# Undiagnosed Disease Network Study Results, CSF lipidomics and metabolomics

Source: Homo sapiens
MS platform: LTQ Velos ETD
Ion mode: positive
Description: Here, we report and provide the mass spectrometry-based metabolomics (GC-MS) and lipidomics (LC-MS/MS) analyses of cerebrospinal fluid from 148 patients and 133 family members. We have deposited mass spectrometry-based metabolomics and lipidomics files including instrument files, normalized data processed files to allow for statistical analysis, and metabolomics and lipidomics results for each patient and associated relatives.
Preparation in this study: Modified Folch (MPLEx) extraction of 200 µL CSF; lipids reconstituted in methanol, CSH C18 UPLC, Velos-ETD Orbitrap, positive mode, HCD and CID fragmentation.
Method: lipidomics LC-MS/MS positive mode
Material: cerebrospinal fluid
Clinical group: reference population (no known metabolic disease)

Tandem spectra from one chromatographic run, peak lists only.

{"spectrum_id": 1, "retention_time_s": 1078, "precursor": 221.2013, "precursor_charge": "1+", "Mz": [111.144, 136.100, 147.122, 150.135, 161.197, 162.023, 165.124, 175.155, 177.132, 179.171, 193.249, 203.152], "I": [6, 3, 3, 4, 13, 5, 11, 18, 4, 6, 13, 100]}

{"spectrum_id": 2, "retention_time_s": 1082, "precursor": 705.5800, "Mz": [125.000, 184.074, 185.077, 186.078], "I": [1, 100, 27, 10]}

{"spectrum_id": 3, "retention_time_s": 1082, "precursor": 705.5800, "Mz": [184.088, 185.073, 186.085, 686.632, 687.620], "I": [100, 29, 9, 6, 13]}

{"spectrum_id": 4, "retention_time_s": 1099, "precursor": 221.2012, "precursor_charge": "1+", "Mz": [111.117, 113.132, 122.063, 123.115, 125.093, 133.071, 161.153, 162.101, 163.176, 165.192, 175.187, 177.067, 179.232, 189.220, 193.197, 203.177, 204.086, 206.211], "I": [9, 7, 6, 5, 18, 13, 25, 6, 21, 16, 37, 15, 20, 11, 15, 100, 24, 7]}

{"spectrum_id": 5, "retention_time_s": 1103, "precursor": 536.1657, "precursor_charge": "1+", "Mz": [147.066, 149.045, 167.056, 207.033, 221.085, 223.064, 225.044, 239.096, 281.052, 297.084, 299.062, 326.967, 341.019, 344.977, 355.071, 359.030, 399.007, 415.038, 503.109], "I": [13, 46, 5, 1, 14, 10, 3, 4, 100, 1, 65, 12, 16, 16, 3, 10, 1, 51, 3]}

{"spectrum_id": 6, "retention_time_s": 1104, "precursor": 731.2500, "Mz": [125.000, 163.061, 184.073, 185.077, 237.080, 238.080, 311.098], "I": [2, 1, 100, 14, 29, 9, 1]}

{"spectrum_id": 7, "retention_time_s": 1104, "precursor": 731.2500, "Mz": [184.088, 185.075, 237.096, 238.113, 311.132, 681.263, 682.223, 712.643], "I": [18, 3, 7, 4, 1, 12, 100, 2]}

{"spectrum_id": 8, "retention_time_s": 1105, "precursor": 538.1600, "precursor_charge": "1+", "Mz": [147.066, 148.064, 149.045, 150.044, 151.042, 167.056, 221.085, 222.086, 223.066, 224.064, 225.056, 239.095, 281.052, 282.052, 283.049, 299.062, 300.063, 301.060, 326.966, 327.966, 328.964, 341.019, 342.019, 343.016, 344.976, 345.978, 346.975, 357.067, 359.029, 360.029, 361.027, 400.998, 415.038, 416.037, 417.035, 505.108], "I": [22, 3, 76, 10, 19, 9, 16, 4, 14, 3, 5, 3, 89, 41, 100, 64, 32, 70, 9, 5, 15, 9, 5, 21, 11, 6, 22, 3, 7, 4, 13, 2, 12, 13, 91, 5]}

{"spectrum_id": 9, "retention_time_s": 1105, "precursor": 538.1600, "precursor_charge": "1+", "Mz": [281.108, 282.093, 283.052, 299.003, 300.062, 301.079, 504.299, 505.162, 519.705, 520.511, 521.177, 521.835], "I": [10, 6, 11, 3, 2, 2, 11, 41, 4, 38, 100, 3]}

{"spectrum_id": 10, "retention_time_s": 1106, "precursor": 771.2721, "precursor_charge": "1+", "Mz": [93.115, 162.956, 184.074, 186.028, 236.237, 268.126, 325.098, 386.360, 549.491, 550.501, 603.441, 603.515, 684.490, 711.435, 712.438], "I": [5, 100, 47, 5, 6, 5, 5, 4, 15, 7, 6, 5, 5, 29, 16]}

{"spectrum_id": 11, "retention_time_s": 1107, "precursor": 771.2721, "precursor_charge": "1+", "Mz": [184.065, 587.530, 588.563, 590.582, 647.566, 711.469, 712.469, 727.577, 753.619], "I": [1, 2, 3, 3, 1, 100, 52, 1, 2]}

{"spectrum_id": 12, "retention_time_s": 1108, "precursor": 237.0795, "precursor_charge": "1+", "Mz": [104.123, 113.050, 137.179, 138.173, 140.047, 141.110, 149.155, 151.151, 153.003, 166.141, 167.203, 175.101, 177.080, 179.125, 180.174, 195.054, 201.125, 219.141, 220.134], "I": [45, 4, 6, 8, 6, 5, 17, 4, 4, 4, 4, 4, 24, 31, 12, 15, 3, 100, 12]}

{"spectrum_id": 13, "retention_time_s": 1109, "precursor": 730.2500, "Mz": [184.071, 237.057, 311.097, 679.736, 681.151, 711.597], "I": [13, 10, 2, 1, 100, 1]}

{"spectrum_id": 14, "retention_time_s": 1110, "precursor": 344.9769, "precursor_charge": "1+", "Mz": [123.036, 129.118, 139.992, 141.165, 159.136, 170.942, 172.145, 175.172, 179.006, 183.132, 193.166, 201.060, 213.110, 231.980, 239.104, 263.281, 283.086, 285.179, 286.245, 287.250, 289.163, 302.333, 303.361, 315.091, 326.407, 327.172, 328.250, 343.197], "I": [6, 4, 10, 34, 9, 23, 12, 13, 6, 7, 4, 6, 32, 8, 8, 12, 9, 10, 19, 25, 3, 10, 39, 13, 9, 100, 73, 11]}

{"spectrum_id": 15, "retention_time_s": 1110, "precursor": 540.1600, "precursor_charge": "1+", "Mz": [147.066, 149.045, 149.063, 150.044, 151.042, 167.056, 169.052, 221.085, 222.087, 223.080, 225.061, 241.094, 281.052, 282.052, 283.049, 284.049, 285.046, 299.062, 300.063, 301.060, 302.061, 303.057, 328.963, 329.964, 330.962, 343.016, 344.016, 345.014, 346.974, 347.975, 348.971, 361.028, 363.025, 417.035, 418.036, 419.034], "I": [15, 54, 10, 13, 43, 5, 5, 9, 6, 13, 10, 4, 31, 25, 100, 36, 48, 17, 18, 71, 26, 30, 12, 6, 12, 9, 7, 12, 20, 8, 16, 9, 8, 20, 17, 63]}

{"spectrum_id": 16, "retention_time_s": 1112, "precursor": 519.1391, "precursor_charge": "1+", "Mz": [92.075, 142.820, 147.066, 149.045, 155.911, 167.056, 172.865, 188.240, 195.100, 221.085, 223.064, 243.740, 281.052, 299.062, 326.965, 330.918, 341.019, 344.977, 345.931, 415.033, 435.905, 459.254, 462.289, 482.773, 495.194], "I": [6, 6, 20, 62, 4, 6, 5, 6, 6, 14, 9, 7, 100, 66, 24, 5, 15, 27, 5, 16, 6, 7, 5, 4, 4]}

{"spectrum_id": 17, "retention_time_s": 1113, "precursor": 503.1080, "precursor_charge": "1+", "Mz": [147.066, 149.045, 167.056, 221.085, 225.043, 239.096, 281.052, 299.062, 324.987, 326.966, 341.019, 344.977, 359.029, 399.005, 415.038], "I": [30, 100, 13, 29, 2, 7, 91, 61, 1, 30, 22, 39, 14, 2, 52]}

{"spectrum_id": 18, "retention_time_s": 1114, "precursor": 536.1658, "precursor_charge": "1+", "Mz": [147.066, 149.045, 167.056, 207.032, 221.085, 223.064, 225.043, 239.095, 281.052, 283.031, 297.084, 299.062, 326.966, 341.018, 344.977, 355.070, 359.029, 415.037, 503.108], "I": [15, 48, 5, 2, 14, 9, 3, 4, 100, 1, 1, 67, 12, 16, 17, 3, 10, 50, 3]}

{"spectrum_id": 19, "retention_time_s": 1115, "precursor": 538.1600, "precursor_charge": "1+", "Mz": [147.066, 148.064, 149.045, 150.044, 151.042, 167.056, 221.084, 222.083, 223.067, 224.064, 225.059, 239.095, 281.052, 282.052, 283.049, 299.062, 300.062, 301.060, 326.966, 327.966, 328.964, 341.017, 342.018, 343.017, 344.978, 345.977, 346.974, 357.067, 359.031, 360.027, 361.027, 401.017, 415.036, 416.036, 417.035, 505.111], "I": [18, 2, 70, 10, 16, 8, 16, 4, 10, 4, 5, 4, 86, 37, 100, 51, 26, 64, 6, 4, 15, 6, 4, 17, 7, 4, 20, 5, 6, 3, 9, 3, 13, 15, 85, 6]}

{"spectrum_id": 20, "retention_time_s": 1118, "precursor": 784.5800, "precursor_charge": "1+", "Mz": [184.054, 185.011, 186.008, 497.325, 724.467, 725.567, 767.539], "I": [100, 27, 10, 1, 1, 3, 1]}

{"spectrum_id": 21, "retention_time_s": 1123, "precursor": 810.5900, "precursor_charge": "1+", "Mz": [184.028, 185.024, 186.167, 648.809, 725.661, 752.734, 780.624, 792.299, 793.644], "I": [100, 24, 9, 4, 1, 2, 2, 2, 13]}

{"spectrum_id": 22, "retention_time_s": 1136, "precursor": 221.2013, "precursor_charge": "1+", "Mz": [125.089, 133.053, 137.110, 147.194, 159.174, 161.129, 162.017, 163.197, 175.182, 177.188, 179.142, 193.135, 203.130, 204.143], "I": [8, 10, 5, 4, 11, 27, 7, 20, 37, 12, 21, 10, 100, 17]}

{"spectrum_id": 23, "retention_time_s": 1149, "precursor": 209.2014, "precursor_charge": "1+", "Mz": [54.955, 69.065, 113.059, 125.124, 126.103, 127.148, 135.113, 139.095, 149.007, 152.126, 163.058, 165.105, 166.166, 167.105, 173.190, 182.171, 191.128, 192.191], "I": [2, 3, 3, 3, 2, 3, 5, 31, 35, 46, 11, 2, 9, 37, 2, 66, 100, 28]}

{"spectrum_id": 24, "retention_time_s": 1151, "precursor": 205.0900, "Mz": [109.053, 123.167, 127.100, 134.052, 135.144, 144.183, 145.157, 146.091, 147.162, 149.140, 161.125, 163.179, 164.043, 170.198, 175.128, 203.170], "I": [3, 16, 1, 4, 27, 7, 29, 3, 12, 100, 25, 42, 33, 3, 1, 2]}

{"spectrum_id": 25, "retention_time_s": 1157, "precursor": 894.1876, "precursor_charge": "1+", "Mz": [136.852, 146.982, 149.044, 195.243, 221.088, 238.917, 426.126, 541.733, 594.943, 624.515, 625.510, 661.799, 701.780, 725.315, 726.320, 749.497, 781.379, 782.384, 809.629, 837.440, 838.446], "I": [4, 18, 7, 5, 5, 5, 5, 5, 8, 7, 25, 5, 5, 12, 6, 11, 100, 54, 4, 52, 25]}

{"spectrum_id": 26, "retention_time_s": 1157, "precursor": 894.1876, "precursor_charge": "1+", "Mz": [464.450, 757.107, 771.141, 781.467, 782.463, 785.556, 787.080, 806.556, 807.729, 808.602, 809.588, 833.759, 834.501, 837.421, 838.441, 845.127, 858.648, 859.249, 861.147, 875.652, 877.029, 878.255], "I": [2, 2, 7, 3, 3, 1, 23, 2, 2, 19, 4, 1, 3, 51, 34, 14, 7, 24, 7, 7, 100, 2]}

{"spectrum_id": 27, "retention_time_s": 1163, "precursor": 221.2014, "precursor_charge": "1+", "Mz": [109.026, 111.114, 113.132, 123.134, 124.878, 133.094, 161.165, 162.076, 163.084, 165.083, 175.141, 179.132, 180.055, 193.066, 203.135, 204.169], "I": [6, 7, 4, 5, 15, 10, 15, 7, 14, 12, 24, 18, 7, 18, 100, 22]}

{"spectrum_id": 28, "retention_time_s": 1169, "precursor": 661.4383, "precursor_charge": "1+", "Mz": [437.188, 493.251, 549.314, 605.377, 661.439], "I": [2, 24, 82, 100, 48]}

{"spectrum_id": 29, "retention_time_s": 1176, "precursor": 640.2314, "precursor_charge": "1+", "Mz": [207.089, 223.099, 237.044, 283.239, 311.060, 355.145, 369.118, 371.082, 385.117, 445.120, 459.203, 519.156, 533.104, 555.231, 580.286, 605.414, 608.251, 621.757, 622.503, 623.490], "I": [2, 1, 100, 2, 15, 3, 2, 16, 8, 2, 4, 2, 2, 1, 1, 2, 2, 1, 3, 9]}

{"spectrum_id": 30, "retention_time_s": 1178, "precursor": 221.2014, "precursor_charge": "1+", "Mz": [113.103, 125.134, 133.158, 135.140, 137.050, 147.114, 161.136, 162.074, 163.182, 164.201, 165.111, 175.174, 177.150, 179.150, 180.204, 193.121, 203.183, 204.159], "I": [7, 12, 6, 4, 5, 5, 13, 8, 23, 5, 9, 27, 5, 38, 5, 6, 100, 27]}

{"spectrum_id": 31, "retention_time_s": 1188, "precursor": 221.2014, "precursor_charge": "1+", "Mz": [111.109, 123.145, 133.167, 136.165, 161.057, 162.179, 165.206, 175.194, 179.125, 185.230, 193.164, 203.198, 204.154], "I": [11, 4, 4, 15, 32, 9, 10, 14, 10, 7, 19, 100, 29]}

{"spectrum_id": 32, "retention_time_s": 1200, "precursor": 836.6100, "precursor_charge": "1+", "Mz": [184.076, 185.024, 186.030, 478.337, 479.344, 525.372, 551.404, 579.278, 580.250, 776.627, 777.536], "I": [100, 18, 6, 9, 8, 2, 1, 9, 10, 4, 1]}

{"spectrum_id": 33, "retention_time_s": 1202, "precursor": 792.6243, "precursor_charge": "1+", "Mz": [91.864, 96.894, 104.107, 123.013, 125.000, 184.074, 262.253, 280.998, 329.350, 385.729, 478.329, 530.106, 556.127, 608.326, 683.563, 707.524, 774.581], "I": [2, 2, 26, 2, 5, 100, 18, 2, 2, 2, 20, 2, 2, 2, 3, 2, 7]}

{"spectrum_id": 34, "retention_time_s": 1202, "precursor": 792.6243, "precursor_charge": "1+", "Mz": [184.137, 262.298, 429.332, 464.329, 478.368, 479.465, 505.396, 521.646, 536.529, 547.472, 551.755, 606.503, 607.599, 612.112, 612.788, 614.708, 630.722, 649.689, 651.563, 661.588, 664.043, 665.170, 715.593, 732.495, 733.653, 734.649, 735.555, 749.484, 753.824, 756.705, 757.639, 762.554, 763.228, 774.672, 775.723, 784.179], "I": [13, 8, 1, 1, 28, 5, 1, 3, 2, 2, 1, 2, 2, 5, 19, 3, 6, 1, 38, 1, 16, 2, 1, 2, 32, 19, 2, 2, 2, 3, 3, 8, 2, 100, 5, 2]}

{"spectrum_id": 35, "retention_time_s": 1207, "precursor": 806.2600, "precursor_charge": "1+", "Mz": [163.060, 181.072, 223.064, 237.080, 238.080, 239.076, 281.053, 311.099, 312.101, 313.095], "I": [3, 1, 2, 100, 25, 27, 2, 6, 2, 3]}

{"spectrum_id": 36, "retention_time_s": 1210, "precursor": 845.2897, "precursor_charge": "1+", "Mz": [184.115, 445.363, 478.342, 479.411, 480.462, 504.401, 505.412, 506.372, 561.470, 563.354, 578.489, 587.381, 588.463, 589.368, 659.685, 703.523, 717.514, 739.690, 760.208, 760.812, 774.711, 776.763, 782.672, 784.578, 785.564, 786.411, 787.536, 789.556, 798.580, 800.019, 809.725, 814.542, 815.452, 825.868, 826.728, 827.846], "I": [11, 4, 54, 19, 5, 98, 42, 20, 4, 8, 9, 10, 20, 14, 5, 5, 8, 4, 15, 45, 93, 6, 14, 100, 46, 14, 10, 7, 32, 5, 3, 4, 9, 4, 7, 7]}

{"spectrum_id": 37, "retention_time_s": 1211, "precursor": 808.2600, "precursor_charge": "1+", "Mz": [124.117, 140.014, 146.982, 158.999, 163.060, 184.074, 221.094, 221.847, 223.064, 225.057, 237.080, 238.080, 239.076, 240.078, 241.072, 257.151, 264.269, 265.272, 292.356, 311.099, 312.101, 313.096, 353.865, 387.106, 396.959, 422.718, 458.083, 496.885, 561.207, 603.544, 625.526, 749.502], "I": [1, 2, 6, 1, 4, 5, 2, 2, 2, 2, 100, 40, 65, 13, 6, 2, 8, 6, 2, 4, 3, 5, 2, 2, 2, 2, 2, 2, 2, 3, 5, 2]}

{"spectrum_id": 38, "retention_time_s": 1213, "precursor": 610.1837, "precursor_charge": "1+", "Mz": [147.066, 149.045, 167.056, 221.085, 225.043, 239.095, 266.999, 281.052, 285.010, 299.062, 326.966, 339.039, 341.019, 344.977, 355.070, 400.985, 415.037, 418.996, 489.057], "I": [4, 14, 2, 31, 2, 9, 11, 20, 21, 13, 3, 1, 1, 3, 100, 16, 10, 4, 2]}

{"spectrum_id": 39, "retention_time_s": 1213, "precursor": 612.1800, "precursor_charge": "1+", "Mz": [147.066, 149.045, 150.044, 151.042, 221.085, 222.085, 223.081, 225.043, 239.095, 240.096, 241.091, 266.999, 267.999, 268.996, 281.051, 282.052, 283.048, 285.010, 286.010, 287.007, 299.062, 300.062, 301.059, 328.963, 346.975, 355.070, 356.071, 357.068, 400.985, 401.986, 402.983, 415.037, 416.037, 417.035, 420.993, 491.051], "I": [6, 20, 2, 5, 34, 10, 13, 3, 10, 3, 4, 10, 4, 8, 18, 7, 13, 19, 8, 14, 11, 5, 9, 3, 3, 59, 39, 100, 6, 5, 18, 4, 3, 14, 5, 3]}

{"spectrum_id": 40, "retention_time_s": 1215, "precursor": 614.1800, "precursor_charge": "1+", "Mz": [147.066, 149.045, 151.042, 221.085, 222.085, 223.081, 224.082, 239.096, 240.096, 241.092, 266.999, 268.997, 281.052, 282.052, 283.049, 284.049, 285.011, 285.047, 286.010, 287.007, 288.008, 289.004, 299.063, 300.063, 301.059, 355.071, 356.071, 357.068, 358.069, 359.066, 402.983, 403.983, 404.982, 417.036, 418.035, 419.034], "I": [6, 16, 10, 22, 11, 28, 5, 7, 5, 9, 6, 10, 9, 7, 21, 5, 10, 5, 7, 22, 6, 5, 6, 5, 12, 20, 27, 100, 43, 61, 12, 8, 16, 8, 6, 9]}
